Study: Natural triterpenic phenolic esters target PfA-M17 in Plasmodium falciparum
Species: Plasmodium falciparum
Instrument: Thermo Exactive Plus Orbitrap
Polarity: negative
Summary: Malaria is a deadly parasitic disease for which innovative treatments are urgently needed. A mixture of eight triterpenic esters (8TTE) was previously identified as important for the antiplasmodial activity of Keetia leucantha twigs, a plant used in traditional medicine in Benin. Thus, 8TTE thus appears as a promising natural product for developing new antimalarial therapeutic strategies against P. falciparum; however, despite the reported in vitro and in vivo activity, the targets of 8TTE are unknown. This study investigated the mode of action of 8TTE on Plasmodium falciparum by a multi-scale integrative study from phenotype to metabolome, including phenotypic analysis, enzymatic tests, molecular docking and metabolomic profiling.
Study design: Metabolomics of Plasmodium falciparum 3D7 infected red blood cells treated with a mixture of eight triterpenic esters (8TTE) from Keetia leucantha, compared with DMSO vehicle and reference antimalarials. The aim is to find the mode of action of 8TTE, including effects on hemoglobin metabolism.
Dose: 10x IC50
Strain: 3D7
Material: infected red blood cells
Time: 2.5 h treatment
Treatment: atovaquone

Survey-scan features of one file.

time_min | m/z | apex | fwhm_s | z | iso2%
21.41 | 495.343 | 1.4e6 | 5 | 1 | -
21.41 | 468.380 | 8.0e5 | 7 | 1 | -
21.42 | 769.677 | 2.8e6 | 5 | 1 | 11
21.42 | 483.272 | 2.0e6 | 5 | 1 | -
21.42 | 384.254 | 9.5e5 | 5 | 1 | -
21.42 | 346.238 | 8.1e5 | 6 | 1 | -
21.42 | 401.338 | 7.9e5 | 6 | 1 | -
21.46 | 401.301 | 3.7e6 | 8 | 1 | -
21.46 | 443.348 | 3.5e6 | 5 | 1 | 4
21.46 | 272.223 | 3.3e6 | 5 | 1 | -
21.46 | 582.448 | 3.1e6 | 6 | 1 | 7
21.46 | 469.436 | 2.3e6 | 7 | 1 | -
21.46 | 418.291 | 1.0e6 | 6 | - | -
21.46 | 473.322 | 9.9e5 | 5 | 1 | -
21.46 | 628.526 | 9.0e5 | 4 | 1 | -
21.46 | 445.327 | 7.8e5 | 6 | 1 | -
21.46 | 365.280 | 7.1e5 | 8 | - | -
21.46 | 492.405 | 5.6e5 | 7 | 1 | -
21.46 | 515.405 | 5.2e5 | 5 | 1 | -
21.46 | 529.385 | 4.9e5 | 6 | 1 | -
21.46 | 297.254 | 4.9e5 | 6 | - | -
21.47 | 337.286 | 1.9e6 | 17 | - | -
21.47 | 353.281 | 1.1e6 | 6 | 1 | 16
21.47 | 484.411 | 5.2e5 | 7 | 1 | -
21.47 | 290.212 | 4.6e5 | 5 | - | -
21.48 | 374.291 | 6.7e5 | 5 | 1 | -
21.48 | 442.364 | 4.8e5 | 6 | - | -
21.50 | 341.280 | 8.1e5 | 8 | 1 | -
21.50 | 481.364 | 7.8e5 | 12 | 1 | -
21.50 | 386.291 | 5.8e5 | 7 | 1 | -
21.51 | 783.693 | 4.3e6 | 4 | 1 | 14
21.51 | 340.249 | 5.7e5 | 7 | - | -
21.52 | 427.372 | 4.8e5 | 5 | 1 | -
21.52 | 342.264 | 4.8e5 | 6 | 1 | -
21.54 | 383.291 | 6.6e5 | 8 | 1 | -
21.54 | 459.335 | 5.5e5 | 5 | 1 | 32
21.54 | 597.303 | 5.0e5 | 6 | 1 | -
21.55 | 254.248 | 4.5e6 | 6 | 1 | -
21.55 | 488.411 | 3.3e6 | 6 | - | -
21.55 | 855.786 | 2.7e6 | 5 | 1 | 18
21.55 | 533.414 | 2.1e6 | 6 | 1 | 5
21.55 | 532.418 | 1.0e6 | 6 | - | -
21.55 | 503.423 | 6.4e5 | 6 | 1 | -
21.56 | 324.254 | 1.0e6 | 6 | 1 | -
21.57 | 468.332 | 6.5e5 | 7 | 1 | -
21.58 | 420.276 | 2.3e6 | 6 | 1 | -
21.60 | 522.283 | 1.2e6 | 6 | 1 | -
21.60 | 286.238 | 1.0e6 | 7 | 1 | -
21.60 | 373.270 | 8.8e5 | 6 | 1 | 13
21.61 | 346.240 | 1.6e6 | 4 | 1 | -
21.61 | 338.270 | 1.0e6 | 6 | 1 | -
21.61 | 266.212 | 5.6e5 | 7 | 1 | -
21.62 | 509.288 | 6.9e5 | 8 | 1 | -
21.63 | 379.296 | 6.2e5 | 6 | 1 | -
21.64 | 459.307 | 5.1e5 | 6 | 1 | -
21.65 | 455.421 | 1.2e6 | 6 | 1 | -
21.65 | 354.265 | 6.1e5 | 10 | 1 | -
21.66 | 475.392 | 3.6e6 | 5 | 1 | 4
21.66 | 359.291 | 3.3e6 | 13 | 1 | -
21.66 | 299.270 | 1.3e6 | 13 | - | -
21.66 | 519.398 | 9.4e5 | 5 | 1 | -
21.66 | 474.395 | 9.4e5 | 5 | - | -
21.66 | 518.402 | 4.5e5 | 5 | - | -
21.67 | 428.312 | 2.8e6 | 5 | 1 | 4
21.67 | 435.322 | 7.8e5 | 6 | 1 | -
21.68 | 459.336 | 6.4e5 | 5 | 1 | 29
21.70 | 272.223 | 1.2e6 | 5 | 1 | -
21.70 | 345.281 | 7.8e5 | 11 | 1 | -
21.73 | 498.391 | 5.8e5 | 6 | 1 | -
21.74 | 421.307 | 6.9e5 | 6 | 1 | -
21.74 | 524.278 | 6.1e5 | 5 | 1 | -
21.75 | 385.343 | 2.2e6 | 5 | 1 | -
21.75 | 469.400 | 6.8e5 | 6 | 1 | -
21.75 | 500.278 | 4.5e6 | 5 | 1 | 5
21.75 | 427.317 | 6.5e5 | 9 | 1 | -
21.76 | 476.278 | 5.8e5 | 6 | 1 | -
21.77 | 385.307 | 8.6e5 | 6 | 1 | -
21.77 | 395.364 | 7.4e5 | 8 | 1 | -
21.77 | 382.296 | 6.7e5 | 6 | 1 | -
21.80 | 471.380 | 2.0e6 | 9 | 1 | 4
21.80 | 521.395 | 1.1e6 | 6 | 1 | -
21.80 | 484.375 | 8.5e5 | 6 | 1 | -
21.80 | 387.322 | 4.7e5 | 8 | - | -
21.81 | 485.359 | 1.8e6 | 6 | 1 | 5
21.81 | 455.385 | 1.5e6 | 29 | 1 | -
21.81 | 447.335 | 6.9e5 | 11 | - | -
21.81 | 339.301 | 5.6e5 | 9 | 1 | -
21.83 | 411.323 | 3.7e6 | 6 | 1 | 3
21.83 | 434.290 | 2.5e6 | 7 | 1 | -
21.83 | 457.401 | 8.7e5 | 6 | 1 | -
21.83 | 455.349 | 7.7e5 | 7 | 1 | -
21.83 | 566.309 | 6.5e5 | 6 | 1 | -
21.83 | 373.307 | 4.9e5 | 7 | 1 | -
21.84 | 334.238 | 1.3e6 | 6 | 1 | -
21.84 | 406.343 | 9.7e5 | 9 | 1 | -
21.86 | 543.296 | 5.2e5 | 5 | 1 | -
21.88 | 492.405 | 1.3e6 | 8 | 1 | -
21.90 | 638.330 | 1.1e6 | 6 | 1 | 7
21.90 | 498.354 | 5.6e5 | 6 | 1 | -
21.91 | 415.354 | 1.9e6 | 6 | 1 | -
21.91 | 420.276 | 8.7e5 | 6 | 1 | -
21.91 | 317.212 | 7.2e5 | 26 | - | -
21.91 | 503.423 | 6.5e5 | 6 | 1 | -
21.92 | 254.248 | 4.7e6 | 6 | 1 | -
21.92 | 488.411 | 3.3e6 | 6 | - | -
21.92 | 855.786 | 2.4e6 | 4 | 1 | 17
21.92 | 463.366 | 4.5e5 | 6 | 1 | 26
21.92 | 428.385 | 4.5e5 | 3 | - | -
21.93 | 533.414 | 1.9e6 | 7 | 1 | 5
21.93 | 532.417 | 9.9e5 | 7 | - | -
21.93 | 384.254 | 5.4e5 | 5 | 1 | -
21.94 | 765.682 | 9.8e5 | 4 | 1 | 11
21.95 | 400.306 | 3.8e6 | 6 | 1 | 3
21.95 | 783.693 | 1.2e6 | 4 | 1 | 14
21.95 | 311.270 | 7.6e5 | 6 | 1 | -
21.95 | 337.286 | 6.2e5 | 6 | 1 | -
21.95 | 427.407 | 4.5e5 | 5 | - | -
21.95 | 391.273 | 2.9e6 | 5 | 1 | 33
21.95 | 443.348 | 5.1e5 | 6 | 1 | -
21.96 | 669.398 | 6.7e5 | 6 | 1 | -
21.97 | 449.338 | 1.2e6 | 5 | 1 | -
21.97 | 429.332 | 5.7e5 | 6 | 1 | -
21.99 | 500.278 | 9.1e5 | 5 | 1 | -
22.00 | 370.259 | 6.5e5 | 6 | 1 | -
22.01 | 528.272 | 1.8e6 | 5 | 1 | 5
22.01 | 483.380 | 1.0e6 | 7 | 1 | -
22.01 | 489.277 | 5.6e5 | 5 | 1 | -
22.02 | 457.401 | 1.2e6 | 6 | 1 | 11
22.02 | 497.395 | 5.9e5 | 7 | 1 | -
22.03 | 466.364 | 8.2e5 | 5 | 1 | -
22.04 | 526.458 | 1.6e6 | 6 | 1 | 6
22.04 | 395.291 | 5.1e5 | 7 | 1 | -
22.05 | 526.293 | 9.0e5 | 6 | 1 | -
22.08 | 441.369 | 1.2e6 | 8 | 1 | -
22.09 | 434.291 | 1.9e6 | 6 | 1 | -
22.10 | 357.312 | 6.9e5 | 11 | 1 | -
22.10 | 568.505 | 6.9e5 | 19 | 1 | -
22.10 | 386.270 | 5.6e5 | 5 | 1 | -
22.11 | 438.358 | 6.8e5 | 7 | 1 | -
22.13 | 354.265 | 7.7e5 | 6 | 1 | -
22.14 | 430.328 | 9.0e5 | 6 | 1 | -
22.14 | 387.323 | 7.6e5 | 13 | - | -
22.16 | 395.364 | 4.9e5 | 8 | 1 | -
22.17 | 469.437 | 5.8e5 | 6 | 1 | -
22.21 | 599.320 | 2.8e6 | 6 | 1 | 6
22.22 | 432.384 | 6.7e5 | 9 | 1 | -
22.23 | 457.401 | 2.0e6 | 7 | 1 | 4
22.24 | 326.270 | 9.5e5 | 6 | 1 | -
22.25 | 528.474 | 5.9e5 | 8 | 1 | -
22.28 | 400.306 | 2.2e6 | 6 | 1 | 3
22.28 | 524.299 | 1.8e6 | 6 | 1 | 4
22.28 | 299.201 | 1.0e6 | 5 | 1 | -
22.29 | 447.336 | 2.1e6 | 7 | 1 | 28
22.29 | 385.343 | 5.1e5 | 6 | 1 | -
22.30 | 424.262 | 9.3e5 | 5 | 1 | 32
22.30 | 388.286 | 6.6e5 | 6 | 1 | -
22.31 | 511.303 | 3.3e6 | 5 | 1 | 5
22.31 | 401.338 | 5.3e5 | 7 | 1 | -
22.33 | 345.275 | 4.7e6 | 6 | 1 | 2
22.33 | 469.400 | 4.5e5 | 8 | 1 | -
22.34 | 434.291 | 6.9e5 | 6 | 1 | -
22.34 | 412.343 | 5.5e5 | 6 | 1 | -
22.35 | 438.358 | 1.0e6 | 8 | 1 | -
22.38 | 337.286 | 1.0e6 | 6 | 1 | -
22.38 | 372.254 | 6.2e5 | 6 | 1 | -
22.40 | 445.320 | 5.7e5 | 6 | 1 | 109
22.41 | 469.364 | 2.1e6 | 6 | 1 | 4
22.43 | 466.365 | 6.3e5 | 6 | 1 | -
22.44 | 410.327 | 6.9e5 | 7 | 1 | -
